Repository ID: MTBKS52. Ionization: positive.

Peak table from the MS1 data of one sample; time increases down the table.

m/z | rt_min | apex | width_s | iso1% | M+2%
100.009 | 10.71 | 1.5e1 | 8 | - | -
241.872 | 10.71 | 1.8e1 | 4 | - | -
111.517 | 10.72 | 2.5e1 | 17 | - | -
111.979 | 10.72 | 2.2e1 | 5 | - | -
469.128 | 10.72 | 1.6e1 | 5 | - | -
184.975 | 10.72 | 1.5e1 | 5 | - | -
141.957 | 10.75 | 5.0e1 | 5 | - | -
275.193 | 10.76 | 4.9e1 | 4 | - | -
286.614 | 10.76 | 2.0e1 | 4 | 45 | -
540.293 | 10.77 | 7.5e1 | 5 | 28 | -
452.229 | 10.77 | 5.0e1 | 4 | - | -
492.255 | 10.78 | 6.7e1 | 6 | - | -
115.964 | 10.78 | 2.4e1 | 6 | - | -
143.956 | 10.78 | 2.3e1 | 13 | - | -
110.015 | 10.82 | 3.6e1 | 58 | - | -
139.982 | 10.82 | 3.0e1 | 12 | - | -
494.317 | 10.82 | 1.8e1 | 3 | - | -
143.065 | 10.84 | 1.4e1 | 3 | - | -
520.259 | 10.85 | 8.6e1 | 5 | 29 | -
184.980 | 10.86 | 2.8e1 | 3 | - | -
130.963 | 10.87 | 3.4e1 | 17 | - | -
113.962 | 10.88 | 5.5e1 | 50 | - | -
111.981 | 10.89 | 2.1e1 | 8 | - | -
145.943 | 10.89 | 1.4e1 | 5 | - | -
128.945 | 10.90 | 3.7e1 | 4 | - | -
115.961 | 10.91 | 2.7e1 | 8 | - | -
100.506 | 10.92 | 2.9e1 | 41 | - | -
157.077 | 10.93 | 1.7e1 | 4 | - | -
141.958 | 10.93 | 5.4e1 | 9 | - | -
143.958 | 10.95 | 2.6e1 | 7 | - | -
139.986 | 10.98 | 3.5e1 | 15 | - | -
159.956 | 10.98 | 1.6e1 | 5 | - | -
351.135 | 10.99 | 4.5e1 | 4 | - | -
333.129 | 11.00 | 3.1e1 | 5 | - | -
578.282 | 11.00 | 2.0e1 | 4 | - | -
259.197 | 11.01 | 2.6e1 | 6 | - | -
553.407 | 11.01 | 2.1e1 | 5 | - | -
577.263 | 11.02 | 5.7e1 | 6 | - | -
348.132 | 11.02 | 4.2e1 | 7 | - | -
595.277 | 11.02 | 2.5e1 | 5 | - | -
184.981 | 11.03 | 2.4e1 | 14 | - | -
186.955 | 11.04 | 3.6e1 | 7 | - | -
130.962 | 11.09 | 2.6e1 | 12 | - | -
128.948 | 11.09 | 3.1e1 | 6 | - | -
112.515 | 11.10 | 1.4e1 | 13 | - | -
355.276 | 11.12 | 2.2e1 | 4 | - | -
563.155 | 11.12 | 2.0e1 | 7 | - | -
696.406 | 11.12 | 1.6e1 | 3 | - | -
335.242 | 11.13 | 3.9e1 | 7 | - | -
111.976 | 11.14 | 2.2e1 | 3 | - | -
702.356 | 11.14 | 2.0e1 | 5 | - | -
560.164 | 11.14 | 3.2e1 | 5 | - | -
549.203 | 11.14 | 2.3e1 | 6 | - | -
559.152 | 11.15 | 8.7e1 | 4 | - | -
561.165 | 11.15 | 5.9e1 | 5 | - | -
300.965 | 11.15 | 3.0e1 | 6 | - | -
111.517 | 11.15 | 2.4e1 | 14 | - | -
543.180 | 11.15 | 1.7e1 | 5 | - | -
1031.452 | 11.16 | 4.3e1 | 4 | 50 | -
467.120 | 11.16 | 3.3e1 | 3 | - | -
469.104 | 11.16 | 2.8e1 | 4 | - | -
1063.409 | 11.16 | 2.7e1 | 5 | - | -
991.473 | 11.16 | 2.3e1 | 3 | - | -
983.533 | 11.16 | 2.0e1 | 3 | - | -
488.243 | 11.17 | 4.7e1 | 5 | - | -
533.190 | 11.17 | 1.9e1 | 5 | - | -
494.307 | 11.20 | 2.3e1 | 8 | 35 | -
139.981 | 11.21 | 3.1e1 | 5 | - | -
101.068 | 11.22 | 1.6e1 | 6 | - | -
112.959 | 11.24 | 1.7e1 | 5 | - | -
636.193 | 11.25 | 1.8e1 | 4 | - | -
100.504 | 11.26 | 3.0e1 | 6 | - | -
997.606 | 11.27 | 3.0e1 | 4 | - | -
141.976 | 11.27 | 2.9e1 | 5 | - | -
115.960 | 11.28 | 2.3e1 | 5 | - | -
289.617 | 11.28 | 1.6e1 | 7 | - | -
619.247 | 11.29 | 5.0e1 | 4 | - | -
998.586 | 11.29 | 1.7e1 | 5 | - | -
113.961 | 11.30 | 4.6e1 | 37 | - | -
240.095 | 11.30 | 4.3e1 | 5 | - | -
1039.647 | 11.30 | 2.3e1 | 4 | - | -
617.229 | 11.30 | 1.7e1 | 5 | - | -
638.180 | 11.30 | 1.7e1 | 6 | - | -
548.782 | 11.30 | 1.7e1 | 4 | - | -
602.246 | 11.31 | 4.7e1 | 5 | - | -
186.952 | 11.31 | 3.4e1 | 5 | - | -
547.282 | 11.31 | 3.3e1 | 6 | - | -
548.273 | 11.31 | 2.6e1 | 3 | - | -
287.623 | 11.31 | 2.7e1 | 6 | - | -
624.241 | 11.31 | 1.7e1 | 4 | - | -
452.230 | 11.32 | 8.7e1 | 8 | - | -
637.183 | 11.32 | 6.3e1 | 8 | - | -
288.623 | 11.32 | 3.2e1 | 6 | - | -
620.247 | 11.32 | 2.7e1 | 6 | - | -
140.995 | 11.32 | 1.6e1 | 8 | - | -
632.181 | 11.33 | 7.2e1 | 7 | - | -
619.233 | 11.33 | 5.2e1 | 4 | - | -
597.296 | 11.33 | 1.9e1 | 5 | - | -
562.265 | 11.35 | 2.8e1 | 6 | - | -
511.253 | 11.36 | 3.1e1 | 10 | - | -
262.221 | 11.36 | 1.5e1 | 7 | - | -
533.335 | 11.37 | 1.9e1 | 3 | - | -
241.877 | 11.38 | 1.5e1 | 5 | - | -
568.221 | 11.39 | 4.9e1 | 4 | - | -
182.959 | 11.40 | 1.6e1 | 4 | - | -
497.298 | 11.41 | 8.0e1 | 8 | 39 | -
544.255 | 11.42 | 3.5e1 | 4 | - | -
130.963 | 11.42 | 2.3e1 | 12 | - | -
141.984 | 11.42 | 1.9e1 | 6 | - | -
1026.533 | 11.42 | 1.9e1 | 4 | - | -
560.156 | 11.43 | 2.6e1 | 4 | - | -
500.257 | 11.45 | 3.1e1 | 3 | - | -
483.307 | 11.45 | 2.0e1 | 4 | - | -
140.990 | 11.45 | 1.6e1 | 7 | - | -
113.012 | 11.46 | 2.1e1 | 29 | - | -
293.202 | 11.46 | 1.5e1 | 4 | - | -
300.968 | 11.46 | 1.5e1 | 5 | - | -
259.196 | 11.47 | 4.6e1 | 7 | - | -
186.956 | 11.47 | 4.3e1 | 8 | - | -
467.099 | 11.47 | 2.8e1 | 5 | - | -
413.200 | 11.47 | 2.0e1 | 5 | - | -
229.043 | 11.48 | 3.1e1 | 7 | - | -
241.188 | 11.48 | 2.5e1 | 3 | - | -
528.235 | 11.49 | 6.0e1 | 2 | - | -
259.202 | 11.49 | 5.5e1 | 4 | - | -
460.269 | 11.49 | 5.2e1 | 8 | - | -
1009.475 | 11.49 | 3.3e1 | 4 | - | -
1065.405 | 11.49 | 2.0e1 | 4 | 105 | -
1024.569 | 11.49 | 2.0e1 | 6 | - | -
403.147 | 11.49 | 1.7e1 | 5 | - | -
505.241 | 11.50 | 6.7e1 | 8 | 44 | -
558.156 | 11.50 | 6.6e1 | 6 | - | -
561.167 | 11.50 | 6.5e1 | 7 | 37 | 81
1011.499 | 11.50 | 6.0e1 | 5 | 69 | 68
530.232 | 11.50 | 4.6e1 | 4 | - | -
155.004 | 11.50 | 3.0e1 | 3 | - | -
275.196 | 11.50 | 2.6e1 | 5 | - | -
473.136 | 11.50 | 1.6e1 | 5 | - | -
247.060 | 11.50 | 1.6e1 | 4 | - | -
470.232 | 11.51 | 6.0e1 | 3 | - | -
560.169 | 11.51 | 5.1e1 | 8 | - | -
500.264 | 11.51 | 5.0e1 | 7 | - | -
530.246 | 11.51 | 4.8e1 | 6 | - | -
1067.402 | 11.51 | 2.4e1 | 4 | - | -
955.533 | 11.51 | 1.8e1 | 5 | - | -
1035.486 | 11.51 | 1.8e1 | 5 | - | -
1006.509 | 11.51 | 1.7e1 | 6 | - | -
540.735 | 11.51 | 1.5e1 | 3 | - | -
128.953 | 11.52 | 2.6e1 | 6 | - | -
315.194 | 11.52 | 2.2e1 | 8 | - | -
565.170 | 11.52 | 2.2e1 | 5 | - | -
984.527 | 11.53 | 7.7e1 | 5 | 50 | -
580.259 | 11.53 | 2.1e1 | 4 | - | -
541.749 | 11.53 | 1.7e1 | 6 | - | -
1026.575 | 11.53 | 3.2e1 | 3 | - | -
543.300 | 11.54 | 6.1e1 | 5 | - | -
115.962 | 11.54 | 2.1e1 | 6 | - | -
392.167 | 11.54 | 1.8e1 | 4 | - | -
288.622 | 11.55 | 3.8e1 | 5 | - | -
642.232 | 11.55 | 2.0e1 | 5 | - | -
1056.601 | 11.56 | 3.9e1 | 5 | - | -
412.198 | 11.57 | 4.1e1 | 8 | - | -
452.230 | 11.58 | 7.6e1 | 6 | - | -
619.239 | 11.58 | 4.8e1 | 6 | - | -
261.217 | 11.58 | 3.8e1 | 5 | - | -
523.326 | 11.58 | 5.0e1 | 6 | - | -
619.257 | 11.59 | 5.5e1 | 5 | - | -
110.013 | 11.59 | 2.9e1 | 22 | - | -
287.617 | 11.59 | 2.8e1 | 8 | - | -
633.182 | 11.59 | 2.8e1 | 6 | - | -
641.239 | 11.59 | 1.6e1 | 6 | - | -
287.623 | 11.60 | 3.3e1 | 7 | - | -
453.237 | 11.60 | 2.3e1 | 4 | - | -
581.264 | 11.60 | 2.0e1 | 5 | - | -
560.376 | 11.61 | 1.7e1 | 3 | - | -
634.197 | 11.61 | 1.5e1 | 5 | - | -
635.182 | 11.62 | 5.8e1 | 6 | - | -
601.256 | 11.62 | 3.2e1 | 6 | - | -
571.222 | 11.62 | 2.8e1 | 6 | - | -
1052.589 | 11.62 | 2.0e1 | 4 | - | -
101.070 | 11.62 | 1.5e1 | 8 | - | -
261.212 | 11.63 | 8.1e1 | 3 | - | -
539.274 | 11.64 | 3.6e1 | 5 | - | -
184.981 | 11.64 | 3.0e1 | 25 | - | -
632.172 | 11.64 | 2.0e1 | 4 | - | -
115.961 | 11.64 | 2.5e1 | 3 | - | -
141.960 | 11.65 | 4.2e1 | 3 | - | -
407.179 | 11.65 | 1.5e1 | 4 | - | -
309.029 | 11.66 | 1.4e1 | 4 | - | -
651.191 | 11.68 | 3.5e1 | 5 | - | -
335.253 | 11.69 | 3.3e1 | 4 | - | -
653.207 | 11.70 | 2.4e1 | 7 | - | -
113.014 | 11.70 | 1.6e1 | 4 | - | -
139.985 | 11.72 | 3.9e1 | 22 | - | -
598.297 | 11.72 | 3.4e1 | 6 | - | -
115.958 | 11.74 | 2.0e1 | 5 | - | -
140.995 | 11.74 | 1.9e1 | 9 | - | -
145.952 | 11.75 | 1.4e1 | 6 | - | -
110.016 | 11.77 | 3.2e1 | 11 | - | -
143.955 | 11.78 | 3.2e1 | 6 | - | -
130.965 | 11.78 | 2.4e1 | 7 | - | -
353.153 | 11.80 | 1.6e1 | 4 | - | -
145.953 | 11.83 | 2.0e1 | 6 | - | -
115.962 | 11.84 | 2.2e1 | 9 | - | -
459.314 | 11.86 | 1.8e1 | 2 | - | -
156.982 | 11.86 | 1.5e1 | 7 | - | -
184.974 | 11.87 | 2.5e1 | 7 | - | -
241.877 | 11.87 | 1.9e1 | 5 | - | -
184.983 | 11.89 | 3.2e1 | 4 | - | -
143.958 | 11.89 | 2.9e1 | 3 | - | -
471.240 | 11.91 | 5.6e1 | 5 | - | -
529.239 | 11.91 | 5.2e1 | 7 | - | -
507.262 | 11.91 | 5.6e1 | 5 | - | -
141.957 | 11.91 | 4.8e1 | 18 | - | -
139.985 | 11.92 | 4.0e1 | 6 | - | -
455.206 | 11.93 | 7.9e1 | 6 | 32 | -
489.135 | 11.93 | 2.6e1 | 6 | - | -
577.379 | 11.93 | 2.2e1 | 2 | - | -
309.200 | 11.93 | 1.5e1 | 3 | - | -
336.257 | 11.94 | 7.0e1 | 7 | - | -
469.134 | 11.94 | 2.0e1 | 4 | - | -
253.038 | 11.94 | 1.6e1 | 5 | - | -
560.174 | 11.94 | 1.4e1 | 7 | - | -
261.214 | 11.97 | 4.9e1 | 9 | - | -
498.379 | 11.97 | 3.4e1 | 3 | - | -
621.406 | 11.97 | 2.9e1 | 4 | - | -
144.977 | 11.97 | 1.5e1 | 4 | - | -
143.958 | 11.98 | 2.9e1 | 2 | - | -
241.882 | 11.99 | 2.0e1 | 8 | - | -
555.405 | 11.99 | 1.6e1 | 3 | - | -
184.979 | 12.00 | 3.7e1 | 11 | - | -
110.015 | 12.00 | 3.0e1 | 31 | - | -
586.436 | 12.00 | 1.9e1 | 4 | - | -
572.420 | 12.01 | 5.6e1 | 5 | - | -
577.372 | 12.01 | 4.1e1 | 8 | - | -
511.368 | 12.02 | 3.3e1 | 4 | - | -
113.961 | 12.02 | 4.5e1 | 43 | - | -
128.948 | 12.02 | 2.6e1 | 7 | - | -
247.216 | 12.02 | 1.6e1 | 4 | - | -
269.197 | 12.03 | 6.1e1 | 4 | - | -
542.412 | 12.03 | 2.6e1 | 11 | - | -
292.248 | 12.03 | 1.7e1 | 3 | - | -
578.375 | 12.03 | 1.4e1 | 5 | - | -
499.385 | 12.04 | 1.8e1 | 4 | - | -
111.977 | 12.04 | 1.5e1 | 10 | - | -
467.345 | 12.05 | 6.0e1 | 3 | - | -
314.225 | 12.05 | 5.0e1 | 6 | - | -
468.357 | 12.05 | 4.4e1 | 4 | - | -
511.376 | 12.05 | 3.0e1 | 6 | - | -
291.246 | 12.06 | 8.2e1 | 8 | - | -
381.333 | 12.06 | 1.9e1 | 4 | - | -
424.346 | 12.07 | 8.4e1 | 7 | - | -
454.360 | 12.07 | 7.8e1 | 6 | - | -
441.353 | 12.07 | 6.6e1 | 8 | - | -
485.380 | 12.07 | 5.7e1 | 5 | - | -
459.313 | 12.08 | 7.5e1 | 9 | 22 | -
437.341 | 12.08 | 2.3e1 | 6 | - | -
128.944 | 12.08 | 2.1e1 | 3 | - | -
459.321 | 12.08 | 7.5e1 | 8 | 22 | -
424.338 | 12.09 | 6.8e1 | 8 | - | -
352.293 | 12.09 | 4.2e1 | 4 | - | -
115.963 | 12.09 | 2.9e1 | 6 | - | -
241.881 | 12.09 | 1.8e1 | 5 | - | -
381.314 | 12.10 | 2.9e1 | 5 | - | -
113.011 | 12.10 | 2.4e1 | 15 | - | -
140.992 | 12.12 | 2.0e1 | 4 | - | -
158.959 | 12.13 | 5.1e1 | 3 | 14 | -
143.955 | 12.14 | 3.5e1 | 12 | - | -
436.272 | 12.14 | 3.1e1 | 5 | - | -
349.284 | 12.15 | 4.6e1 | 6 | - | -
141.953 | 12.16 | 3.2e1 | 5 | - | -
262.139 | 12.16 | 2.9e1 | 3 | - | -
619.257 | 12.16 | 2.2e1 | 6 | - | -
394.332 | 12.16 | 2.0e1 | 6 | - | -
436.277 | 12.17 | 3.3e1 | 7 | - | -
241.883 | 12.17 | 2.0e1 | 5 | - | -
145.945 | 12.17 | 2.0e1 | 4 | - | -
350.303 | 12.17 | 1.9e1 | 4 | - | -
140.985 | 12.18 | 2.8e1 | 7 | - | -
128.949 | 12.18 | 2.5e1 | 5 | - | -
154.966 | 12.18 | 1.9e1 | 6 | - | -
277.174 | 12.19 | 6.1e1 | 7 | - | -
139.985 | 12.19 | 5.0e1 | 15 | - | -
186.956 | 12.19 | 3.1e1 | 6 | - | -
276.618 | 12.19 | 1.8e1 | 5 | - | -
597.289 | 12.20 | 4.8e1 | 9 | - | -
537.325 | 12.20 | 4.4e1 | 6 | - | -
327.244 | 12.21 | 8.8e1 | 16 | - | -
532.367 | 12.21 | 2.8e1 | 5 | - | -
476.251 | 12.21 | 2.1e1 | 3 | - | -
161.088 | 12.21 | 1.8e1 | 6 | - | -
115.963 | 12.22 | 2.2e1 | 8 | - | -
480.302 | 12.23 | 2.6e1 | 8 | - | -
493.302 | 12.24 | 4.9e1 | 3 | - | -
488.346 | 12.24 | 2.3e1 | 5 | - | -
140.992 | 12.24 | 2.2e1 | 4 | - | -
494.299 | 12.24 | 2.0e1 | 6 | - | -
449.274 | 12.26 | 5.5e1 | 6 | - | -
405.246 | 12.26 | 3.5e1 | 3 | - | -
455.206 | 12.26 | 2.9e1 | 3 | - | -
544.318 | 12.26 | 1.4e1 | 9 | - | -
493.296 | 12.27 | 5.0e1 | 3 | - | -
165.982 | 12.27 | 2.2e1 | 6 | - | -
158.958 | 12.28 | 5.1e1 | 30 | - | -
283.219 | 12.28 | 2.5e1 | 7 | - | -
305.259 | 12.29 | 1.7e1 | 4 | - | -
539.318 | 12.29 | 1.4e1 | 6 | - | -
139.982 | 12.30 | 5.4e1 | 5 | - | -
405.250 | 12.30 | 4.4e1 | 4 | - | -
433.226 | 12.30 | 3.7e1 | 10 | - | -
349.278 | 12.30 | 2.4e1 | 3 | - | -
317.205 | 12.30 | 1.5e1 | 3 | - | -
143.953 | 12.31 | 2.7e1 | 5 | - | -
137.963 | 12.31 | 1.5e1 | 4 | - | -
243.873 | 12.32 | 1.5e1 | 7 | - | -
349.290 | 12.35 | 1.7e1 | 4 | - | -
157.078 | 12.35 | 1.8e1 | 22 | - | -
141.953 | 12.36 | 3.7e1 | 4 | - | -
111.517 | 12.36 | 3.6e1 | 25 | - | -
529.243 | 12.36 | 2.1e1 | 5 | - | -
130.964 | 12.36 | 1.4e1 | 10 | - | -
335.249 | 12.37 | 8.0e1 | 11 | - | -
101.070 | 12.37 | 1.5e1 | 5 | - | -
143.956 | 12.38 | 4.1e1 | 17 | - | -
529.236 | 12.40 | 2.0e1 | 8 | - | -
100.008 | 12.42 | 1.6e1 | 6 | - | -
101.067 | 12.44 | 1.4e1 | 4 | - | -
165.989 | 12.44 | 1.4e1 | 4 | - | -
184.980 | 12.46 | 4.4e1 | 17 | - | -
517.360 | 12.46 | 2.2e1 | 4 | - | -
145.948 | 12.46 | 1.7e1 | 6 | - | -
110.015 | 12.47 | 3.4e1 | 37 | - | -
113.010 | 12.47 | 2.1e1 | 2 | - | -
561.373 | 12.48 | 3.0e1 | 6 | - | -
112.514 | 12.48 | 2.5e1 | 10 | - | -
480.297 | 12.49 | 5.1e1 | 8 | - | -
561.384 | 12.49 | 3.0e1 | 7 | - | -
110.013 | 12.50 | 3.1e1 | 7 | - | -
605.403 | 12.50 | 1.6e1 | 7 | - | -
243.878 | 12.50 | 1.6e1 | 5 | - | -
111.515 | 12.51 | 3.8e1 | 11 | - | -
223.982 | 12.51 | 1.8e1 | 7 | - | -
128.947 | 12.53 | 2.3e1 | 17 | - | -
112.511 | 12.53 | 2.0e1 | 5 | - | -
556.433 | 12.55 | 2.6e1 | 12 | - | -
517.352 | 12.56 | 5.2e1 | 6 | 39 | -
140.991 | 12.57 | 3.4e1 | 24 | - | -
301.133 | 12.57 | 4.9e1 | 9 | - | -
468.383 | 12.58 | 2.6e1 | 3 | - | -
241.879 | 12.59 | 2.5e1 | 8 | - | -
243.876 | 12.59 | 2.2e1 | 6 | - | -
141.956 | 12.60 | 4.7e1 | 13 | - | -
101.070 | 12.60 | 1.6e1 | 7 | - | -
154.961 | 12.61 | 2.3e1 | 4 | - | -
117.958 | 12.61 | 1.4e1 | 9 | - | -
512.402 | 12.62 | 3.7e1 | 11 | - | -
182.964 | 12.62 | 3.3e1 | 9 | - | -
115.962 | 12.63 | 3.0e1 | 5 | - | -
182.959 | 12.63 | 3.0e1 | 8 | - | -
474.336 | 12.63 | 2.4e1 | 6 | - | -
111.516 | 12.64 | 3.9e1 | 27 | - | -
451.355 | 12.64 | 2.4e1 | 6 | - | -
517.360 | 12.65 | 5.7e1 | 14 | - | -
561.385 | 12.65 | 3.0e1 | 3 | - | -
137.959 | 12.65 | 1.5e1 | 7 | - | -
186.950 | 12.67 | 2.7e1 | 7 | - | -
468.380 | 12.68 | 4.4e1 | 9 | - | -
145.950 | 12.68 | 2.1e1 | 11 | - | -
407.321 | 12.69 | 2.4e1 | 4 | - | -
141.956 | 12.71 | 4.4e1 | 4 | - | -
430.313 | 12.72 | 3.4e1 | 3 | - | -
143.955 | 12.73 | 3.9e1 | 8 | - | -
154.963 | 12.73 | 1.6e1 | 4 | - | -
157.076 | 12.74 | 1.9e1 | 5 | - | -
140.948 | 12.74 | 1.5e1 | 4 | - | -
363.304 | 12.74 | 1.4e1 | 3 | - | -
517.351 | 12.75 | 3.6e1 | 10 | - | -
101.068 | 12.75 | 1.8e1 | 10 | - | -
113.012 | 12.76 | 2.4e1 | 18 | - | -
622.350 | 12.76 | 2.2e1 | 5 | - | -
117.954 | 12.76 | 1.5e1 | 5 | - | -
143.960 | 12.77 | 4.3e1 | 2 | - | -
100.008 | 12.77 | 2.0e1 | 14 | - | -
451.345 | 12.78 | 2.1e1 | 8 | - | -
468.379 | 12.79 | 3.2e1 | 5 | - | -
335.250 | 12.79 | 3.1e1 | 5 | - | -
588.355 | 12.79 | 1.9e1 | 7 | - | -
407.325 | 12.80 | 3.5e1 | 10 | - | -
165.981 | 12.80 | 2.2e1 | 6 | - | -
243.879 | 12.81 | 2.4e1 | 8 | - | -
158.958 | 12.82 | 4.8e1 | 14 | - | -
143.958 | 12.83 | 4.1e1 | 7 | - | -
112.512 | 12.83 | 2.4e1 | 10 | - | -
518.371 | 12.83 | 1.5e1 | 3 | - | -
115.962 | 12.84 | 3.3e1 | 47 | - | -
489.242 | 12.85 | 2.2e1 | 5 | - | -
139.984 | 12.87 | 5.9e1 | 34 | - | -
335.245 | 12.87 | 2.8e1 | 5 | - | -
471.233 | 12.88 | 2.1e1 | 6 | - | -
145.952 | 12.88 | 1.7e1 | 4 | - | -
